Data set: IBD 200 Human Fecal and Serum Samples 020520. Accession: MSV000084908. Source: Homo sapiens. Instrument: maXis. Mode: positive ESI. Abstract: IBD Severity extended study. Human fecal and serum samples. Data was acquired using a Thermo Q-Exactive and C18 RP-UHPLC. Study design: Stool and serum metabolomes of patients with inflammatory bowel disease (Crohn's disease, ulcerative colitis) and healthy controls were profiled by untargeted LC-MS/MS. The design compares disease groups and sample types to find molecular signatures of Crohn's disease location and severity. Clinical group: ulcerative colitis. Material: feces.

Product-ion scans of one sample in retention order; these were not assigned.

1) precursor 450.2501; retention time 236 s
strong (>30%): 450.244
medium (5-30%): 89.060 133.084 447.230 124.079
weak (<5%): 447.740 144.081 188.101 448.231 84.080

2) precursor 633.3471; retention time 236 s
strong (>30%): 633.338
medium (5-30%): 630.336 133.083 631.324 131.070 177.111 87.045 89.059 630.830 303.171

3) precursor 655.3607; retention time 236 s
strong (>30%): 655.352
medium (5-30%): 652.342 652.853 89.060
weak (<5%): 481.267 437.227 133.086 86.098 229.157 87.043

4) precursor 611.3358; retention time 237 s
strong (>30%): 133.085 608.317 89.059 303.170 177.112 608.819
medium (5-30%): 609.318 529.314 87.044 304.166

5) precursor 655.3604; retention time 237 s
strong (>30%): 652.844 89.060 652.331 133.085 177.111 653.336 609.293 327.198 265.163 349.178

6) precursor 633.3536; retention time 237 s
strong (>30%): 133.085 630.331 630.829 177.111 261.130 89.059
medium (5-30%): 331.169 239.147 437.233 287.143

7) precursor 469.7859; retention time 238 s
strong (>30%): 438.169 420.153 133.086
medium (5-30%): 439.165 144.077 177.111 89.059 325.029 329.059 252.128

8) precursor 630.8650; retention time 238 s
strong (>30%): 133.085 89.059 349.183
medium (5-30%): 177.110 437.235 243.126 622.850 261.137 459.281 219.125

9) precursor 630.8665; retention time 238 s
strong (>30%): 133.084 177.112 89.060
medium (5-30%): 261.129 287.151 349.186 265.130 305.150 628.321 481.262

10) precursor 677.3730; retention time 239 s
strong (>30%): 677.366
medium (5-30%): 674.353 437.235 133.083 674.854 675.379
weak (<5%): 303.171 438.231 630.297 481.249

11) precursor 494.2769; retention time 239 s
strong (>30%): 494.270
medium (5-30%): 144.075 491.760 492.250 180.101 491.256
weak (<5%): 384.207 155.071 133.092 194.090

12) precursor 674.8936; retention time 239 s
strong (>30%): 89.058 133.086 177.111 415.250 437.243 243.119 673.295
medium (5-30%): 402.230

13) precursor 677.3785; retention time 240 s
strong (>30%): 133.085 177.110 89.058 674.357 232.823
medium (5-30%): 199.094 675.370 283.177 305.156 375.202

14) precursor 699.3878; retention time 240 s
strong (>30%): 696.372 696.871 303.166 644.006 133.086 89.059 261.126 697.406 697.883 437.234

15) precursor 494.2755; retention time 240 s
strong (>30%): 494.270
medium (5-30%): 180.101 133.087 491.244 89.058 473.909 144.076 492.269 479.238
weak (<5%): 177.109

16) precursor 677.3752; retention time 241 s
strong (>30%): 133.085 89.059 674.353 674.857 675.355 134.086
medium (5-30%): 87.043 666.368 675.857 349.185

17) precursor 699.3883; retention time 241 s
strong (>30%): 644.016 177.111 133.084 696.368 697.371 689.396 283.170 134.088 221.137 243.122

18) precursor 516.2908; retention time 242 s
strong (>30%): 516.284
medium (5-30%): 144.077 218.063 229.160 177.110 140.067 293.137 173.126 408.680 513.274

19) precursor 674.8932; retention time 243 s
strong (>30%): 89.059 133.085 177.111
medium (5-30%): 287.149 239.148 327.202 349.185 199.098 481.268 305.157

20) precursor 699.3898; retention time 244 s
strong (>30%): 89.059 133.085 696.882 177.111 697.371
medium (5-30%): 696.363 287.150 261.132 73.063 87.044

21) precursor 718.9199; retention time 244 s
strong (>30%): 133.084 89.059 177.108 710.901
medium (5-30%): 221.137 232.126 710.392 265.134 419.243 401.170

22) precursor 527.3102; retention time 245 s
strong (>30%): 525.284 303.169 133.084 180.100
medium (5-30%): 304.174 166.088 89.059 503.267 503.602 181.103

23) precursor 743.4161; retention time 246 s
strong (>30%): 133.086 740.386 89.060 177.112 740.896 741.413 117.089
medium (5-30%): 419.220 732.404 622.077

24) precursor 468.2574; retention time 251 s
strong (>30%): 344.172
medium (5-30%): 285.159 345.173 343.163 180.103 271.144 110.072 226.141
weak (<5%): 137.057 269.122

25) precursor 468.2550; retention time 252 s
strong (>30%): 344.172
medium (5-30%): 285.160 345.175 343.165 286.169
weak (<5%): 110.072 156.077 225.137 211.125 330.150

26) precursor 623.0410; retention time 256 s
strong (>30%): 540.006 477.989
medium (5-30%): 558.017 475.994 455.988 393.971 415.971 413.976 541.011 331.954

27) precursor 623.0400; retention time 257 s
strong (>30%): 623.031 540.007
medium (5-30%): 477.988 558.017 475.992 393.972 455.989 415.972 413.977 331.956

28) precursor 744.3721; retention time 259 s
strong (>30%): 303.169 180.101
medium (5-30%): 304.170 317.110 181.105 744.382 442.199
weak (<5%): 607.291 443.200 133.087

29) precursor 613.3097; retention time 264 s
strong (>30%): 365.146 613.302 490.229
medium (5-30%): 366.148 313.150 325.147 321.157 491.235 202.083 489.218

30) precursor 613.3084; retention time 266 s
strong (>30%): 365.147 613.301
medium (5-30%): 366.151 490.230 325.150 491.236 202.083 321.160 322.162 489.226

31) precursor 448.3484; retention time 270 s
strong (>30%): 430.332 431.335
medium (5-30%): 128.071 161.130
weak (<5%): 95.084 100.075 116.072 129.073 432.338 171.118

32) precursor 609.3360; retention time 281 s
strong (>30%): 180.101 303.168
medium (5-30%): 304.172 181.105 317.146 358.190 182.076 484.234

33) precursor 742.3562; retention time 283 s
strong (>30%): 495.204 494.200 618.265 283.115 617.257 452.179 453.179 724.328 725.324 545.245

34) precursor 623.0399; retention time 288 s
strong (>30%): 623.033 540.006 477.989
medium (5-30%): 558.017 455.986 393.968 475.993 541.010 415.972 413.975

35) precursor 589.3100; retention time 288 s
strong (>30%): 464.218 465.223 466.234
medium (5-30%): 467.234 421.238 348.208 299.138 392.198 406.211 343.162

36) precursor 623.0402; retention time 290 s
strong (>30%): 623.032 540.006 477.990 558.016
medium (5-30%): 475.992 393.970 455.987 415.971 541.007 413.978

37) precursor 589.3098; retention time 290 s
strong (>30%): 464.220 465.224 466.229 421.237
medium (5-30%): 589.304 348.206 392.196 406.211 346.192 349.209

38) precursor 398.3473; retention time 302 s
strong (>30%): 396.325
medium (5-30%): 98.095 137.056 157.019

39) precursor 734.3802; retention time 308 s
strong (>30%): 432.207
medium (5-30%): 433.207 307.122 430.192 434.202 305.115 180.102
weak (<5%): 431.185 435.209 319.128

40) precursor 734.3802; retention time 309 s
strong (>30%): 432.206
medium (5-30%): 433.207 307.123 430.187 305.103 308.120
weak (<5%): 434.212 303.165 180.098 309.119

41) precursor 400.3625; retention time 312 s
strong (>30%): 400.357
medium (5-30%): 398.342
weak (<5%): 123.041 98.093 123.079

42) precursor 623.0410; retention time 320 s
strong (>30%): 623.032 540.006 477.991
medium (5-30%): 558.016 393.973 475.993 415.971 455.987 541.008 413.975

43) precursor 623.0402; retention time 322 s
strong (>30%): 540.006 477.989 558.017
medium (5-30%): 393.967 475.992 455.985 415.971 413.976 331.954 457.980

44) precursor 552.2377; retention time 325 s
strong (>30%): 493.194 395.225 511.205 413.236 494.199
medium (5-30%): 396.228 529.215 512.201 414.235 201.164

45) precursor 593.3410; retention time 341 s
strong (>30%): 180.101 303.170
medium (5-30%): 304.173 181.104 343.163 468.248 344.171 124.074
weak (<5%): 469.252

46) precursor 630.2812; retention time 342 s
strong (>30%): 532.303
medium (5-30%): 533.306 347.125 508.211 329.115 365.141 534.312 452.181 506.210
weak (<5%): 464.221

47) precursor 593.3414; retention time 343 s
strong (>30%): 180.101 303.169
medium (5-30%): 181.104 304.172 343.165 344.171 468.250 124.074
weak (<5%): 469.254 305.174

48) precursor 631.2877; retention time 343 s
strong (>30%): 532.303
medium (5-30%): 533.305 329.114 347.128 508.206 631.283 365.142 629.291 506.190 452.185

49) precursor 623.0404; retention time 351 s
strong (>30%): 540.006 623.032 477.988
medium (5-30%): 558.017 393.969 475.993 455.983 415.972 413.978 541.008

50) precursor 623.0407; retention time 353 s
strong (>30%): 623.032 540.006
medium (5-30%): 558.020 477.990 393.971 455.986 541.008 475.993 413.976 331.955

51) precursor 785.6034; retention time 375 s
strong (>30%): 357.279
medium (5-30%): 358.280 339.269 375.288
weak (<5%): 359.286 135.117 340.272 376.292 195.137 189.162

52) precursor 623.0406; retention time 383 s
strong (>30%): 623.032 540.006
medium (5-30%): 477.987 558.014 475.991 393.968 455.986 415.973 541.008 351.959

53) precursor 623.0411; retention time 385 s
strong (>30%): 540.006 558.018 477.992
medium (5-30%): 455.987 393.969 475.991 413.973 415.970 541.012 351.958

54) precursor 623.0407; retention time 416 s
strong (>30%): 623.034 540.007 558.015
medium (5-30%): 477.989 475.993 413.975 393.972 455.984 541.004 415.973

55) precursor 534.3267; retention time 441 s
strong (>30%): 534.319
medium (5-30%): 516.311 421.266 179.066 333.210 403.187
weak (<5%): 80.946 267.119 233.116

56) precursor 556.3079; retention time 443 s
strong (>30%): 556.301
medium (5-30%): 512.310 137.055 323.148 251.123
weak (<5%): 513.311 235.128 151.075 483.282

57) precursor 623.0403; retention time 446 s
strong (>30%): 540.005 623.031 558.015 477.991
medium (5-30%): 475.993 393.969 415.970 455.986 541.012 413.980

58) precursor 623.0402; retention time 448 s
strong (>30%): 623.035 540.007 477.991 558.015
medium (5-30%): 455.987 475.995 415.974 541.012 413.975 393.968

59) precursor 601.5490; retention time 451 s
strong (>30%): 265.252 283.264 247.241
medium (5-30%): 266.253 284.266 167.142 149.132 248.245 163.146 135.116

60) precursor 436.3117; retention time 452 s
strong (>30%): 136.038
medium (5-30%): 418.295 108.043 154.048 152.034 400.285 97.103 135.115 247.243 134.024

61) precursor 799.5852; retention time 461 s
strong (>30%): 355.261
medium (5-30%): 373.276 356.260 709.522 727.524 341.158 337.248 728.531 137.057 746.549

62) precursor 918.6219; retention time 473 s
strong (>30%): 490.297
medium (5-30%): 491.294 508.307 526.317 900.601 226.950 901.609 493.317 492.319 337.247

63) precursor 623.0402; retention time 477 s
strong (>30%): 540.006 623.032 477.987
medium (5-30%): 558.018 455.987 541.011 475.995 393.974 415.974 413.975

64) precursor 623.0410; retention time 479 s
strong (>30%): 540.005 477.988 558.016
medium (5-30%): 475.991 393.968 455.986 415.971 331.953 413.977 541.005

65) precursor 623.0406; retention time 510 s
strong (>30%): 623.033 540.006 477.989
medium (5-30%): 558.015 455.986 393.968 415.973 475.993 331.953 413.972

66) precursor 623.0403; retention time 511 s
strong (>30%): 623.032 540.007 477.986 558.014
medium (5-30%): 393.969 455.986 475.992 415.971 289.944 541.003

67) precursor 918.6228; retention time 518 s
strong (>30%): 490.294 491.298
medium (5-30%): 508.307 526.318 337.253 492.302 882.589 900.595 883.596 509.310

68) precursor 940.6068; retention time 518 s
strong (>30%): 226.950 216.923 251.130 197.084 938.578 828.541 396.184

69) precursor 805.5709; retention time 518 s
strong (>30%): 805.560
weak (<5%): 226.952 153.170 239.106 153.053

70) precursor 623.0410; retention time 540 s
strong (>30%): 623.033 540.007 477.988
medium (5-30%): 558.016 415.973 393.973 475.995 455.983 413.977 331.952

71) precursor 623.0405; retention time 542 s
strong (>30%): 623.032 540.006 477.988
medium (5-30%): 558.016 475.991 393.967 541.013 455.980 415.970 413.976

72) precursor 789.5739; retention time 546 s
strong (>30%): 789.564 787.547
medium (5-30%): 218.919 323.143 277.146
weak (<5%): 421.263 200.947 237.113 427.187 248.882

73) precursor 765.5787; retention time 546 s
strong (>30%): 357.278
medium (5-30%): 355.263 358.280 356.263 359.278 374.279 729.538 373.277 226.952 337.247

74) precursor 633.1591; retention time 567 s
strong (>30%): 633.150
medium (5-30%): 226.950
weak (<5%): 193.080 123.043 195.096 184.892 573.381 235.130 545.434 137.053

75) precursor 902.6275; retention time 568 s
strong (>30%): 492.310
medium (5-30%): 493.314 902.617 510.317 494.317 884.617 849.573 357.278 226.948 885.604

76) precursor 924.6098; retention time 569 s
strong (>30%): 158.960 921.988 123.043 253.109
medium (5-30%): 445.166

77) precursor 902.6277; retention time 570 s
strong (>30%): 492.310 493.315
medium (5-30%): 510.317 357.279 848.577 884.600 902.623
weak (<5%): 885.624 866.587 511.324

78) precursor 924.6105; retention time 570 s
strong (>30%): 924.598
medium (5-30%): 226.952
weak (<5%): 388.862 132.986 362.940 216.921 678.398

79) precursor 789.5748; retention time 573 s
strong (>30%): 789.566
medium (5-30%): 123.040 237.109
weak (<5%): 223.094 787.559 181.085 226.954 179.064 255.113 325.164

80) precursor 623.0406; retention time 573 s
strong (>30%): 540.005
medium (5-30%): 558.020 477.989 541.002 393.972 415.971 455.984 457.986 331.957 351.952

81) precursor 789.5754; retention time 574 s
strong (>30%): 789.564
weak (<5%): 415.284 123.040 397.271 295.148 211.092 209.075 181.083 193.084 311.141

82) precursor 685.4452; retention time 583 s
strong (>30%): 685.438
medium (5-30%): 226.951 216.920 197.077 237.109 683.619 90.975 137.055 221.114 369.156

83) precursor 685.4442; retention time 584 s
strong (>30%): 685.435
medium (5-30%): 123.040 216.920 147.001 197.081 137.055 138.065 181.082 265.102 295.153

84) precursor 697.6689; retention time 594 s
strong (>30%): 360.322 361.328
medium (5-30%): 216.922 123.041 226.952 181.082 311.147 209.076 267.120 179.071

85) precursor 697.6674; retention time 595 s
strong (>30%): 360.322 361.326
medium (5-30%): 226.949 216.919 695.397 251.122 209.079 158.964 123.040 237.105

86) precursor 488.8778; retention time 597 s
strong (>30%): 226.950 216.921 158.964 486.395 90.976 197.079
medium (5-30%): 486.355 486.279 181.082 284.818

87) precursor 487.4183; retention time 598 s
strong (>30%): 487.413
medium (5-30%): 485.393 158.961 181.077 235.137 184.891 237.107 219.141 90.974
weak (<5%): 354.162

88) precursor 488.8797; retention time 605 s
strong (>30%): 216.921 226.949 158.963 209.078
medium (5-30%): 123.041 137.054 193.080 271.108 285.813 267.120

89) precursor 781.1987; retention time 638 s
strong (>30%): 781.187 226.951
medium (5-30%): 216.921 158.966 311.145 295.154 200.950 299.007 263.121 493.279

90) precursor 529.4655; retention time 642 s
strong (>30%): 529.461
medium (5-30%): 527.449 90.974 158.963 200.950 137.053 197.077 123.039 64.978 226.952

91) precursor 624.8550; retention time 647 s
strong (>30%): 622.028
medium (5-30%): 623.034 226.950 540.006
weak (<5%): 216.919 477.989 413.974 158.961 237.107 558.011

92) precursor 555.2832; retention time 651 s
strong (>30%): 226.951 216.925 123.041 553.283 267.117
medium (5-30%): 197.079 235.132 158.961 137.055 90.979

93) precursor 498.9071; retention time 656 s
strong (>30%): 226.949 158.963
medium (5-30%): 90.974 497.238 237.107 221.114 253.104 83.059 323.143 123.041

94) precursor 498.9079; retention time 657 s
strong (>30%): 226.951 158.962
medium (5-30%): 497.235 123.040 137.058 181.085 179.065 253.104 90.976 362.928

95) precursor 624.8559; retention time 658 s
strong (>30%): 622.030
medium (5-30%): 226.950 540.007 623.028 90.976 558.013 216.926 158.966
weak (<5%): 475.994 218.918

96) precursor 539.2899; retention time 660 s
strong (>30%): 200.951 282.279 123.041 537.258
medium (5-30%): 299.308 237.110 64.977 216.921 537.300 281.295

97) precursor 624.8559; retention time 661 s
strong (>30%): 622.028
medium (5-30%): 623.032 540.006 216.920 226.949
weak (<5%): 477.993 123.040 218.919 90.976 558.010

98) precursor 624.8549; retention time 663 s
strong (>30%): 622.030
medium (5-30%): 623.033 226.950 216.922 540.005 123.042
weak (<5%): 477.984 413.975 558.012 393.975

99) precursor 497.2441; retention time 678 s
strong (>30%): 158.963 90.976 226.950
medium (5-30%): 123.041 237.109 179.064 197.080 251.125 495.248 307.150

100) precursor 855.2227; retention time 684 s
strong (>30%): 226.950 123.041
medium (5-30%): 200.949 216.918 362.923 218.918 310.924 209.076 336.930 211.094
